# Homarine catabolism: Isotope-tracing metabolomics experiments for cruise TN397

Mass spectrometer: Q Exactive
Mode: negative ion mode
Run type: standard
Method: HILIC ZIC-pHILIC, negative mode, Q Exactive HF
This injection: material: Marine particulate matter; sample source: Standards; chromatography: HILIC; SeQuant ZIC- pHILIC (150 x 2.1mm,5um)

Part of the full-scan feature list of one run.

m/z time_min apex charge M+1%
172.0067 11.08 4.2e4 - -
126.0299 11.09 4.2e4 - -
176.0255 11.11 1.7e5 - -
157.0114 11.11 5.9e4 - -
168.0147 11.11 4.6e4 - -
164.0459 11.14 7.0e4 - -
107.0370 11.14 5.8e4 - -
239.1066 11.14 4.2e4 - -
191.0568 11.14 4.1e4 - -
150.0300 11.14 4.1e4 - -
214.0805 11.15 1.1e5 - -
61.0043 11.15 1.0e5 - -
310.9024 11.15 9.8e4 - -
113.0597 11.15 6.0e4 - -
165.0406 11.15 5.1e4 - -
95.0240 11.20 2.6e5 - -
160.0621 11.20 5.8e4 - -
292.8919 11.20 5.2e4 - -
226.9143 11.20 4.3e4 - -
200.0938 11.20 4.0e4 - -
78.9177 11.22 6.6e4 - -
191.0932 11.23 4.1e4 - -
194.9055 11.25 2.3e5 - -
194.9394 11.25 5.2e4 - -
195.9053 11.25 4.6e4 - -
151.0392 11.25 4.3e4 - -
256.2363 11.25 4.3e4 - -
96.9763 11.26 5.1e5 - -
155.9462 11.26 7.5e4 - -
84.0272 11.26 4.3e4 - -
354.0631 11.28 8.2e4 - -
216.0889 11.28 7.3e4 - -
158.0464 11.28 4.5e4 - -
151.0505 11.28 4.3e4 - -
84.0079 11.29 1.7e5 - -
185.0827 11.29 6.4e4 - -
156.9430 11.29 5.4e4 - -
135.9701 11.29 5.1e4 - -
116.0343 11.29 4.0e4 - -
122.0349 11.31 2.6e5 - -
177.0776 11.31 1.4e5 - -
161.0826 11.31 6.7e4 - -
143.0453 11.31 5.7e4 - -
91.0389 11.31 5.4e4 - -
188.0573 11.31 4.2e4 - -
104.0243 11.32 7.2e4 - -
355.0557 11.32 6.2e4 - -
129.0296 11.32 5.8e4 - -
201.0777 11.32 4.4e4 - -
61.0174 11.34 5.2e5 - -
232.9245 11.34 1.8e5 - -
78.9657 11.34 7.2e4 - -
79.0290 11.34 5.3e4 - -
208.9343 11.35 1.3e5 - -
174.9542 11.37 2.0e5 - -
174.0667 11.37 5.2e4 - -
211.9121 11.37 4.3e4 - -
127.9473 11.37 4.3e4 - -
116.9275 11.40 3.4e5 - -
210.9313 11.40 5.9e4 - -
174.0779 11.40 5.2e4 - -
115.0390 11.42 1.7e5 - -
162.0778 11.42 6.9e4 - -
225.0891 11.43 5.3e4 - -
104.0423 11.43 4.1e4 - -
173.9569 11.45 2.1e5 - -
77.9685 11.45 7.9e4 - -
61.0089 11.45 6.6e4 - -
104.0342 11.46 4.7e5 - -
173.0451 11.48 1.6e5 - -
278.0009 11.48 7.9e4 - -
93.0003 11.52 4.7e4 - -
61.0431 11.54 5.4e4 - -
263.0977 11.54 4.8e4 - -
226.0485 11.57 5.5e4 - -
117.9277 11.57 4.1e4 - -
78.9579 11.58 1.4e5 - -
130.0612 11.60 4.3e5 - -
256.0956 11.60 1.9e5 - -
197.0216 11.60 1.5e5 - -
61.0360 11.60 1.1e5 - -
84.0272 11.60 7.3e4 - -
79.0290 11.60 6.0e4 - -
137.0459 11.60 5.3e4 - -
191.0568 11.60 4.1e4 - -
245.0867 11.61 1.3e5 - -
214.0803 11.61 9.2e4 - -
170.0415 11.61 6.5e4 - -
156.0559 11.61 4.3e4 - -
226.9130 11.61 4.3e4 - -
110.0237 11.63 4.7e4 - -
61.0368 11.64 7.6e4 - -
184.0622 11.64 6.9e4 - -
185.0826 11.64 5.1e4 - -
93.0447 11.64 5.0e4 - -
191.0932 11.64 4.7e4 - -
178.0617 11.64 4.4e4 - -
122.0349 11.66 3.2e5 - -
76.9868 11.66 2.5e5 - -
108.0192 11.66 1.8e5 - -
